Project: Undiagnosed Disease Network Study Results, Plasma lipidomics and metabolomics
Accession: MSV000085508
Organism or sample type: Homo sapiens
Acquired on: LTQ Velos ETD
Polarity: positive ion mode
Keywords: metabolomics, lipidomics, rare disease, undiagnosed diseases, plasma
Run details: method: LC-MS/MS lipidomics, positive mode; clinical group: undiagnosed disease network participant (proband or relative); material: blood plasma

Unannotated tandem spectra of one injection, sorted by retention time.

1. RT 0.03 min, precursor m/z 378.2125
361.238=999 / 360.216=757 / 343.084=304 / 248.180=363 / 157.127=546 / 141.088=238 / 115.137=561 / 113.135=567 /
99.056=534 / 97.114=452

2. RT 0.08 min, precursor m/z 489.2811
480.850=717 / 472.259=775 / 471.217=999 / 454.309=127 / 431.090=163 / 429.075=209 / 401.414=121 / 390.995=114 /
359.229=160 / 255.102=99

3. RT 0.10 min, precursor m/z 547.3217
530.303=722 / 529.376=999 / 528.703=299 / 512.311=296 / 503.275=189 / 489.431=287 / 487.418=267 / 449.061=189 /
427.222=196 / 417.339=531

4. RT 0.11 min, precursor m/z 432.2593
416.204=999 / 415.237=819 / 398.165=150 / 391.271=90 / 387.333=104 / 382.198=112 / 375.377=106 / 373.208=255 /
323.077=83 / 303.195=88

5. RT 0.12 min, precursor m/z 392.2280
375.234=999 / 374.304=565 / 357.276=403 / 329.278=124 / 157.195=191 / 141.098=122 / 115.120=121 / 113.108=243 /
101.033=118 / 97.134=158

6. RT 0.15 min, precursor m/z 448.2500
431.211=999 / 430.147=238 / 413.200=377 / 385.322=109 / 318.222=205 / 169.031=195 / 157.052=169 / 123.031=163 /
115.079=125 / 99.121=148

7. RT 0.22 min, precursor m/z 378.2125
361.121=904 / 360.249=999 / 343.250=374 / 248.158=419 / 157.064=570 / 141.048=347 / 115.134=513 / 113.124=489 /
111.028=329 / 99.023=877

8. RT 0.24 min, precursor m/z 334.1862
317.217=999 / 316.319=628 / 299.095=251 / 171.177=481 / 167.153=277 / 157.151=219 / 115.125=327 / 113.139=226 /
111.110=212 / 97.096=284

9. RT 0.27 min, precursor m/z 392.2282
375.172=999 / 374.173=570 / 357.113=311 / 332.326=95 / 329.084=163 / 157.075=252 / 127.019=82 / 123.097=98 /
115.119=160 / 113.088=261

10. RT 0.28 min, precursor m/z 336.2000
318.243=543 / 318.208=669 / 222.148=395 / 218.156=451 / 204.140=645 / 138.091=448 / 115.076=537 / 101.060=421 /
99.044=433 / 97.065=999

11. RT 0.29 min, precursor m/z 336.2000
319.209=499 / 318.211=999 / 301.181=110 / 300.222=84 / 290.217=75 / 276.269=90 / 222.191=75 / 131.100=67 /
115.132=78 / 97.122=92

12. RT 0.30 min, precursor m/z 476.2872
460.314=977 / 459.292=999 / 442.324=172 / 441.292=130 / 419.219=151 / 417.100=294 / 400.347=116 / 363.207=109 /
357.236=105 / 347.244=224

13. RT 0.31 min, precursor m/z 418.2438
402.160=726 / 401.220=999 / 384.262=249 / 383.269=118 / 373.305=230 / 361.380=120 / 359.129=292 / 299.031=99 /
291.243=84 / 275.216=121

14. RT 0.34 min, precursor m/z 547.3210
530.251=724 / 529.365=999 / 528.699=414 / 512.279=487 / 503.274=287 / 489.296=286 / 487.272=403 / 459.330=230 /
427.279=245 / 417.330=972

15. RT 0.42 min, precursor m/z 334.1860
317.148=999 / 316.390=379 / 299.174=176 / 257.203=170 / 171.097=315 / 169.067=363 / 167.114=203 / 115.086=197 /
113.056=239 / 101.013=273

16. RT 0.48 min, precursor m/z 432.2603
416.201=999 / 415.151=634 / 398.302=107 / 397.387=93 / 387.246=105 / 373.224=187 / 345.082=110 / 322.895=121 /
320.999=71 / 319.316=72

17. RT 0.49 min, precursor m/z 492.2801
492.287=831 / 475.248=999 / 474.363=630 / 457.152=380 / 432.290=293 / 404.318=105 / 362.229=398 / 125.057=104 /
123.159=190 / 113.058=180

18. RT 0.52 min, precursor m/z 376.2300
359.138=999 / 358.318=198 / 341.145=374 / 316.112=62 / 169.034=92 / 157.037=435 / 113.045=91 / 111.077=61 /
98.981=311 / 97.107=103

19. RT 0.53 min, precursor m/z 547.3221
530.276=999 / 529.289=865 / 512.213=276 / 503.360=237 / 489.293=366 / 487.293=346 / 459.264=197 / 449.069=200 /
427.136=272 / 417.231=546

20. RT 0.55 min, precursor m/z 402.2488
386.186=639 / 385.339=999 / 367.383=143 / 357.181=133 / 343.170=204 / 329.263=207 / 326.239=181 / 305.126=107 /
283.189=199 / 271.140=107

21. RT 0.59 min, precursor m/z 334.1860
317.245=999 / 316.267=534 / 299.235=204 / 171.178=274 / 169.088=286 / 141.117=196 / 115.098=183 / 112.997=224 /
109.115=218 / 101.048=298

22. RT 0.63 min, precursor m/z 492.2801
483.759=188 / 475.233=999 / 474.408=689 / 457.311=405 / 456.382=150 / 432.362=423 / 362.247=495 / 157.174=305 /
123.094=212 / 113.109=232

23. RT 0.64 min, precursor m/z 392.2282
375.229=999 / 374.369=643 / 357.235=374 / 356.214=107 / 262.244=115 / 157.085=199 / 123.011=129 / 115.063=147 /
113.036=287 / 99.063=247

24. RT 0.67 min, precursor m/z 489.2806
480.763=784 / 472.232=874 / 471.205=999 / 454.245=157 / 453.229=157 / 431.296=207 / 429.132=279 / 401.313=217 /
359.294=171 / 283.081=170

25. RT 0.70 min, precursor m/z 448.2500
431.199=999 / 430.166=313 / 413.173=260 / 318.177=360 / 169.002=289 / 157.138=173 / 141.125=123 / 123.125=118 /
115.143=141 / 99.028=135

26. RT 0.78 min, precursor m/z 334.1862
317.182=999 / 316.184=696 / 299.162=213 / 171.058=420 / 169.113=409 / 157.100=263 / 115.146=232 / 109.097=213 /
101.065=304 / 99.086=235

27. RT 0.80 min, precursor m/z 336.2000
318.208=999 / 318.171=549 / 261.766=440 / 204.138=433 / 138.092=787 / 115.075=552 / 113.060=474 / 101.060=567 /
97.064=640 / 95.085=612

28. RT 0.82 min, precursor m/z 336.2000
319.199=381 / 318.193=999 / 301.247=189 / 300.263=97 / 278.219=121 / 276.203=108 / 274.268=71 / 269.115=93 /
222.218=105 / 113.155=74

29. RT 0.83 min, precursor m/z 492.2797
475.203=999 / 474.398=758 / 473.379=100 / 457.178=417 / 432.273=278 / 362.230=358 / 171.025=95 / 157.119=150 /
123.128=250 / 113.083=131

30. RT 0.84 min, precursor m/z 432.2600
415.281=999 / 397.147=163 / 381.320=43 / 369.232=48 / 355.222=41 / 302.303=42 / 157.194=46 / 123.159=53 /
113.150=52 / 99.072=59

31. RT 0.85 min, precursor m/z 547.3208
530.296=696 / 529.390=999 / 528.678=283 / 512.265=372 / 489.409=292 / 487.268=302 / 459.213=202 / 449.128=204 /
427.183=232 / 417.245=452

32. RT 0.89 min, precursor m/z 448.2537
431.232=999 / 413.283=375 / 318.226=313 / 169.165=247 / 157.093=209 / 123.146=144 / 113.061=150 / 109.125=125 /
99.070=134 / 97.055=120

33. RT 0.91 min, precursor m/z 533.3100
527.286=143 / 524.955=999 / 516.300=580 / 515.358=761 / 498.380=256 / 475.082=294 / 473.324=390 / 435.055=143 /
413.088=146 / 403.288=380

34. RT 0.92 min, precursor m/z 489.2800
480.879=999 / 472.348=739 / 471.314=980 / 454.344=156 / 453.326=173 / 429.230=212 / 415.236=144 / 401.265=230 /
369.247=104 / 359.224=176

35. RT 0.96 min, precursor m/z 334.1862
317.159=999 / 316.169=717 / 299.247=220 / 171.106=287 / 169.183=197 / 157.169=194 / 131.056=131 / 115.140=216 /
113.110=257 / 97.057=493

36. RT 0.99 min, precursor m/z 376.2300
359.169=999 / 358.291=192 / 341.092=437 / 316.204=76 / 169.141=86 / 157.075=547 / 123.111=91 / 113.008=91 /
99.030=370 / 97.060=149

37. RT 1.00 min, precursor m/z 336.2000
318.242=498 / 318.207=999 / 222.150=576 / 218.150=406 / 204.137=454 / 164.107=430 / 131.070=552 / 123.080=542 /
101.060=559 / 97.065=453

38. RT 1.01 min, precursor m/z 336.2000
319.136=721 / 318.258=999 / 301.206=124 / 290.185=145 / 285.221=128 / 278.199=241 / 276.273=126 / 222.218=195 /
131.065=112 / 101.093=118

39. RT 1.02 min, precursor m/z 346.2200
329.186=999 / 311.239=70 / 301.173=92 / 295.249=70 / 283.183=50 / 271.223=35 / 269.178=77 / 113.125=81 /
111.085=41 / 97.029=67

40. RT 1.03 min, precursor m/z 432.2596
416.204=999 / 415.254=730 / 398.179=139 / 397.217=102 / 389.246=90 / 387.230=77 / 375.245=101 / 373.237=101 /
345.267=87 / 303.186=70

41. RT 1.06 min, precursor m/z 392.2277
375.227=999 / 374.306=619 / 357.202=280 / 332.323=124 / 157.089=220 / 123.025=156 / 115.118=210 / 113.064=322 /
99.044=212 / 97.073=203

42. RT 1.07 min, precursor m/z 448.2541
431.198=999 / 430.351=244 / 413.106=246 / 371.239=118 / 318.216=310 / 169.044=219 / 157.128=120 / 115.099=152 /
113.051=138 / 99.111=134

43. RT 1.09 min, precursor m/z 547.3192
530.269=669 / 529.388=999 / 528.665=224 / 512.276=475 / 511.470=160 / 489.249=222 / 487.388=264 / 459.238=206 /
417.304=550 / 359.245=158

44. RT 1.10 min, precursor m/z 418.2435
402.269=609 / 401.227=999 / 384.226=110 / 383.271=198 / 375.320=116 / 373.292=196 / 361.227=117 / 359.294=180 /
342.241=114 / 275.247=159

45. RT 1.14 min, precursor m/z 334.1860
317.244=999 / 316.219=384 / 299.204=151 / 257.231=109 / 169.085=232 / 157.077=149 / 123.085=107 / 113.109=188 /
101.104=267 / 99.131=127

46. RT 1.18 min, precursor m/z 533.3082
524.773=999 / 521.849=198 / 516.228=677 / 515.203=992 / 498.209=240 / 475.051=478 / 473.198=303 / 413.171=215 /
403.311=463 / 343.234=177

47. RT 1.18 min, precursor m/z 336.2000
318.243=617 / 318.206=999 / 222.149=650 / 204.139=693 / 164.108=665 / 123.080=487 / 115.075=748 / 101.059=648 /
99.043=506 / 97.065=708

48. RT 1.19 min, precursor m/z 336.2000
319.147=403 / 318.186=999 / 301.177=99 / 300.134=89 / 292.253=81 / 278.170=139 / 248.291=141 / 131.031=75 /
115.105=96 / 101.087=87

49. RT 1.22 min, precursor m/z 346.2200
329.201=999 / 328.303=144 / 311.197=87 / 301.308=43 / 295.220=56 / 269.103=37 / 157.140=32 / 123.107=32 /
97.113=37

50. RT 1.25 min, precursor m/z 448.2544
431.174=999 / 430.223=296 / 413.270=317 / 318.173=358 / 169.019=295 / 122.993=156 / 115.088=133 / 112.996=130 /
99.105=187 / 97.123=135

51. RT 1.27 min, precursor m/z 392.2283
375.185=999 / 374.309=612 / 357.231=370 / 341.242=134 / 262.181=132 / 157.143=328 / 123.060=162 / 115.128=139 /
113.116=252 / 98.992=220

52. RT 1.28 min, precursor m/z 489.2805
480.836=999 / 472.277=954 / 471.224=930 / 454.286=282 / 453.329=168 / 431.333=160 / 429.190=172 / 401.276=230 /
359.174=199 / 283.145=221

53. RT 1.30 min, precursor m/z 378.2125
378.215=999 / 361.206=833 / 360.248=557 / 343.315=178 / 248.144=332 / 157.156=477 / 141.161=245 / 115.078=285 /
113.081=272 / 99.067=530

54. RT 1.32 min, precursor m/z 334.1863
317.179=999 / 316.118=598 / 299.154=160 / 171.028=296 / 169.222=238 / 167.041=122 / 115.142=259 / 109.046=153 /
101.136=242 / 97.072=335

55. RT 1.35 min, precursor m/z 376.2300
376.230=269 / 359.186=999 / 358.235=187 / 341.120=348 / 169.143=67 / 157.067=435 / 115.142=60 / 113.051=89 /
99.049=305 / 97.070=102

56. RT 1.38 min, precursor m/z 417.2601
401.186=999 / 400.255=200 / 383.127=266 / 373.274=120 / 367.301=68 / 358.165=67 / 341.115=134 / 169.187=90 /
157.076=94 / 99.131=129

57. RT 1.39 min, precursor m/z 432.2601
415.270=999 / 397.311=103 / 381.346=41 / 302.317=50 / 171.184=38 / 157.090=38 / 113.092=47 / 111.148=37 /
99.028=52 / 97.133=36

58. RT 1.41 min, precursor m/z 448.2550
431.256=999 / 430.339=306 / 413.157=347 / 318.204=347 / 169.099=223 / 157.139=150 / 141.110=136 / 115.021=159 /
109.056=136 / 99.083=181

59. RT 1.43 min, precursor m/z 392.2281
375.113=999 / 374.230=641 / 357.072=289 / 329.205=127 / 157.031=235 / 115.027=147 / 113.012=205 / 109.032=118 /
99.097=256 / 97.041=198

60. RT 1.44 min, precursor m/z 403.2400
386.245=732 / 385.273=999 / 367.144=141 / 358.252=191 / 357.342=185 / 329.254=236 / 326.291=181 / 283.300=241 /
271.274=256 / 255.146=137

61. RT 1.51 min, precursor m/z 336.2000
318.239=636 / 318.208=999 / 272.929=360 / 248.206=407 / 222.151=388 / 164.106=627 / 131.071=451 / 123.080=770 /
99.044=384 / 97.065=529

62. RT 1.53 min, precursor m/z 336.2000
336.203=999 / 319.166=232 / 318.231=479 / 301.168=46 / 300.226=39 / 294.074=39 / 278.175=49 / 276.129=103 /
222.217=61 / 99.129=39

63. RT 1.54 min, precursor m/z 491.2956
475.196=886 / 474.362=999 / 457.144=585 / 432.195=455 / 415.177=162 / 362.176=546 / 157.084=276 / 123.084=313 /
113.070=219 / 111.064=190

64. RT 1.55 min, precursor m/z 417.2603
401.219=999 / 400.234=214 / 383.173=234 / 373.307=83 / 355.221=76 / 341.263=92 / 157.099=85 / 123.150=87 /
113.111=83 / 99.138=88

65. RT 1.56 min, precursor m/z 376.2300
359.196=999 / 358.379=279 / 341.230=336 / 299.170=91 / 169.138=66 / 157.076=498 / 141.074=60 / 113.021=90 /
99.052=325 / 97.097=95

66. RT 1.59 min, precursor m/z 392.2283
375.138=999 / 374.238=456 / 357.158=251 / 332.232=113 / 156.982=169 / 115.072=160 / 113.005=254 / 111.070=134 /
99.032=217 / 97.105=148

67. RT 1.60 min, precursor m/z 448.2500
431.213=999 / 430.273=313 / 413.081=261 / 371.219=113 / 318.153=287 / 169.074=251 / 123.119=146 / 115.018=113 /
113.046=135 / 99.024=124

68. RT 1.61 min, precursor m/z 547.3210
530.289=655 / 529.268=999 / 512.346=215 / 511.380=153 / 489.247=205 / 487.259=236 / 471.380=151 / 459.143=160 /
427.098=137 / 417.259=462

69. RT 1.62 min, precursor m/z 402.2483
386.187=754 / 385.150=999 / 375.412=95 / 367.387=151 / 357.284=108 / 343.258=105 / 329.251=190 / 305.020=109 /
283.299=156 / 137.029=92

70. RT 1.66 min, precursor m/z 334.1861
317.169=999 / 316.252=682 / 299.003=304 / 171.101=318 / 169.149=280 / 115.081=245 / 113.053=182 / 109.029=189 /
101.085=454 / 97.095=457

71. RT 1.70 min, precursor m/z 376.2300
359.163=999 / 358.264=193 / 341.171=338 / 169.050=76 / 157.028=411 / 123.156=46 / 113.004=89 / 111.126=45 /
99.046=300 / 97.027=107

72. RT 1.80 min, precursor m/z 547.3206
530.232=919 / 529.398=999 / 528.698=404 / 512.282=362 / 489.288=377 / 487.233=261 / 459.306=158 / 449.107=244 /
433.241=137 / 417.251=558

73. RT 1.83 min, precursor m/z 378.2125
361.123=999 / 360.209=708 / 343.264=355 / 248.176=406 / 157.121=540 / 141.149=338 / 115.126=649 / 111.043=351 /
101.067=423 / 99.026=726

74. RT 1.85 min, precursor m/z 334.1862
317.150=999 / 316.223=416 / 299.253=310 / 204.133=157 / 171.200=173 / 169.098=185 / 157.157=235 / 109.142=182 /
101.084=225 / 97.066=368

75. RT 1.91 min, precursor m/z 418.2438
402.197=521 / 401.302=999 / 384.345=174 / 383.259=175 / 375.270=100 / 373.377=142 / 361.283=98 / 359.254=160 /
275.259=138 / 127.163=126

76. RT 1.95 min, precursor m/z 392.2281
392.225=720 / 375.130=999 / 374.121=592 / 357.159=367 / 332.211=110 / 329.215=117 / 157.085=194 / 113.090=258 /
99.079=263 / 97.001=164

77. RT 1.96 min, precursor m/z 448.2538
431.240=999 / 430.274=313 / 413.251=312 / 371.199=145 / 318.335=370 / 169.181=257 / 157.112=158 / 123.070=137 /
115.129=139 / 99.106=156

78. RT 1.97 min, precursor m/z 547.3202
530.247=829 / 529.168=999 / 512.331=248 / 503.370=155 / 489.173=319 / 487.203=425 / 473.287=169 / 459.235=215 /
449.260=301 / 417.244=541

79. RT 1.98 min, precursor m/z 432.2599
416.234=999 / 415.193=782 / 398.263=121 / 387.360=125 / 382.197=96 / 373.217=175 / 345.214=94 / 321.004=133 /
319.045=101 / 303.181=97

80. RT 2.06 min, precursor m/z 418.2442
402.194=714 / 401.291=999 / 384.172=157 / 383.254=186 / 373.255=120 / 363.069=88 / 361.261=174 / 359.209=160 /
275.229=97 / 123.157=89

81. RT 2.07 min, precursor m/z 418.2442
401.209=999 / 400.350=174 / 383.162=257 / 373.156=93 / 355.278=89 / 341.252=133 / 156.983=104 / 122.998=71 /
113.082=76 / 99.039=100

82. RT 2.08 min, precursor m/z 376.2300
359.225=999 / 341.185=383 / 299.102=94 / 169.051=66 / 157.068=498 / 141.140=61 / 115.144=70 / 113.057=104 /
99.097=366 / 97.077=111

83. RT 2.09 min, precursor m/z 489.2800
480.801=436 / 472.387=751 / 471.223=999 / 454.192=232 / 453.334=130 / 431.234=190 / 429.172=130 / 401.258=169 /
391.115=153 / 359.163=150

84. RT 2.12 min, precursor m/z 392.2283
375.152=999 / 374.032=566 / 357.136=321 / 356.144=135 / 332.235=134 / 329.171=170 / 157.138=205 / 113.098=172 /
99.022=252 / 97.055=158

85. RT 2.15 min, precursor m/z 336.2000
319.196=371 / 318.264=999 / 300.310=136 / 276.086=85 / 248.249=63 / 204.189=59 / 131.116=113 / 123.133=91 /
115.156=160 / 97.131=92

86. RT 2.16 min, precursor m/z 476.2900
459.257=999 / 458.395=169 / 441.219=199 / 399.273=69 / 346.248=124 / 169.081=56 / 157.132=74 / 137.129=45 /
123.134=89 / 113.122=97

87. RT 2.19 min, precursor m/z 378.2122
361.169=999 / 360.237=748 / 343.213=226 / 248.189=443 / 157.130=434 / 141.165=230 / 123.059=243 / 115.155=484 /
113.046=252 / 99.130=482

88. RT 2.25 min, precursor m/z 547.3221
547.318=999 / 530.279=907 / 529.239=994 / 512.343=100 / 511.342=116 / 489.386=81 / 487.337=143 / 459.313=101 /
427.164=96 / 417.216=248

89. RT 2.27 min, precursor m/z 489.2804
489.282=999 / 480.902=317 / 472.199=359 / 471.231=455 / 454.248=117 / 445.321=70 / 443.289=59 / 401.274=86 /
369.126=51 / 359.278=74

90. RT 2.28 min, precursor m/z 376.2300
359.202=999 / 341.070=422 / 331.260=77 / 313.117=83 / 157.132=515 / 115.086=89 / 113.126=103 / 111.115=76 /
99.028=325 / 97.050=104

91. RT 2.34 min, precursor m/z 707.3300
689.372=48 / 675.313=826 / 643.291=390 / 611.313=60 / 556.296=522 / 555.316=331 / 524.981=48 / 524.259=999 /
492.213=231 / 403.302=44

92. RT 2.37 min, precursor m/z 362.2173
362.213=695 / 345.182=999 / 344.213=275 / 232.173=86 / 215.162=84 / 157.164=151 / 123.048=100 / 115.082=106 /
113.081=122 / 101.093=107

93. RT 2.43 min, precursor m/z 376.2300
359.187=999 / 358.312=236 / 341.178=419 / 299.247=83 / 169.202=88 / 157.077=440 / 115.120=69 / 113.092=142 /
99.071=362 / 97.119=117

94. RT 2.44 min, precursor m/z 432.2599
415.278=999 / 414.495=112 / 397.237=86 / 355.202=36 / 302.170=36 / 171.065=33 / 157.039=30 / 113.109=33 /
99.054=38

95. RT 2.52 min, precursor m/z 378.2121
361.210=815 / 360.339=999 / 248.119=298 / 157.049=588 / 155.050=347 / 141.077=566 / 113.101=500 / 111.144=488 /
99.104=623 / 97.129=555

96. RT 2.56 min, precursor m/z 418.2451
402.217=263 / 401.244=999 / 384.170=155 / 383.263=120 / 373.339=152 / 361.158=119 / 359.169=376 / 337.141=118 /
331.322=172 / 319.155=234

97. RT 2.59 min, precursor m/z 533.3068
524.884=496 / 516.333=371 / 515.254=999 / 475.204=345 / 473.193=752 / 459.323=327 / 445.243=497 / 403.205=717 /
343.144=275 / 255.112=281

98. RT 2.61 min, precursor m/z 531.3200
514.274=573 / 513.268=999 / 471.167=582 / 449.286=442 / 443.242=767 / 401.182=771 / 399.299=315 / 341.169=363 /
327.160=308 / 255.111=267

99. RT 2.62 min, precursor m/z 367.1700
367.175=999 / 307.152=55 / 293.136=47 / 253.105=64 / 237.110=192 / 193.084=56 / 179.068=44 / 137.057=95 /
123.042=208 / 121.062=39

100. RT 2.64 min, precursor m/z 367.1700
349.221=603 / 307.111=516 / 293.107=329 / 285.021=214 / 279.139=244 / 267.175=212 / 253.105=261 / 237.080=999 /
137.024=267 / 122.996=430

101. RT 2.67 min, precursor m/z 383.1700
365.229=816 / 323.124=395 / 309.192=262 / 301.105=620 / 295.133=466 / 253.062=999 / 195.071=219 / 179.102=201 /
137.025=508 / 123.024=448

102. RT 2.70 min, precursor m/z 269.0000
186.995=285 / 186.912=123 / 104.992=999

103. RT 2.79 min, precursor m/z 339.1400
322.126=190 / 321.198=999 / 293.266=165 / 279.147=781 / 267.193=199 / 251.144=394 / 239.169=173 / 225.117=154 /
209.082=528 / 123.078=201

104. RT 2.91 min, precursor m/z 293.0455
275.176=999 / 265.206=67 / 257.204=139 / 251.073=73 / 247.259=126 / 235.259=152 / 233.092=204 / 205.187=129 /
179.095=88 / 123.054=90

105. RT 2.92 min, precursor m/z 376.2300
359.172=999 / 358.207=192 / 341.134=366 / 313.146=76 / 169.207=63 / 157.000=414 / 123.136=67 / 113.086=92 /
99.049=285 / 97.070=101

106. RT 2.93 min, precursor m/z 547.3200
547.315=859 / 530.223=890 / 529.250=999 / 512.350=122 / 511.305=98 / 501.509=57 / 489.293=92 / 487.370=125 /
459.270=96 / 417.173=145

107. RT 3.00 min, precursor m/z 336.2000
319.192=584 / 318.283=999 / 301.199=108 / 300.172=136 / 290.210=138 / 277.193=202 / 276.301=91 / 222.254=113 /
164.106=103 / 101.094=109

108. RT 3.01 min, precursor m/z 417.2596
401.168=999 / 400.247=198 / 383.078=263 / 358.263=71 / 355.292=90 / 341.193=116 / 157.158=115 / 123.095=96 /
99.126=106 / 97.109=89

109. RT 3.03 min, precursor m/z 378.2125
361.247=999 / 360.173=672 / 248.234=460 / 157.170=495 / 141.129=305 / 123.072=286 / 115.088=646 / 113.121=373 /
101.088=428 / 99.060=783

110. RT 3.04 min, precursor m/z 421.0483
421.048=999 / 310.048=124 / 278.076=61 / 262.081=671

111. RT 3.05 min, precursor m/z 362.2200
345.150=999 / 344.272=235 / 327.049=211 / 298.120=379 / 157.182=153 / 123.121=125 / 113.087=144 / 101.093=125 /
99.088=222 / 97.090=156

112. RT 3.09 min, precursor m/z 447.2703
431.202=999 / 430.393=294 / 413.292=262 / 371.170=143 / 318.251=294 / 169.123=205 / 157.045=126 / 114.998=141 /
112.996=116 / 99.126=124

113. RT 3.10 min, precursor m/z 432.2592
415.226=999 / 414.234=121 / 397.222=152 / 387.272=48 / 369.206=46 / 302.151=71 / 123.113=44 / 113.025=42 /
111.114=44 / 99.047=58

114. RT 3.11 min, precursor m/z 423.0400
423.046=999 / 363.177=14 / 311.051=26 / 310.049=52 / 278.076=39 / 264.074=29 / 263.084=179 / 262.081=399 /
123.042=16

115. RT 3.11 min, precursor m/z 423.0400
405.271=999 / 404.394=142 / 387.299=124 / 377.240=143 / 365.242=108 / 363.173=280 / 335.272=199 / 323.290=113 /
293.158=141 / 251.166=146

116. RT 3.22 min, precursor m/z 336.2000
318.207=999 / 279.986=319 / 204.138=608 / 179.917=399 / 164.107=656 / 138.093=416 / 124.830=286 / 108.074=306 /
99.043=411 / 97.064=797

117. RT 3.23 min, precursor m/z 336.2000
319.208=400 / 318.253=999 / 301.276=159 / 277.135=484 / 276.176=145 / 222.196=90 / 204.201=85 / 123.161=108 /
115.078=124 / 99.089=97

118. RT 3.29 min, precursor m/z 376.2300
359.185=999 / 341.181=409 / 299.167=92 / 169.110=101 / 157.073=595 / 125.126=91 / 123.116=103 / 111.103=79 /
99.068=317 / 97.106=124
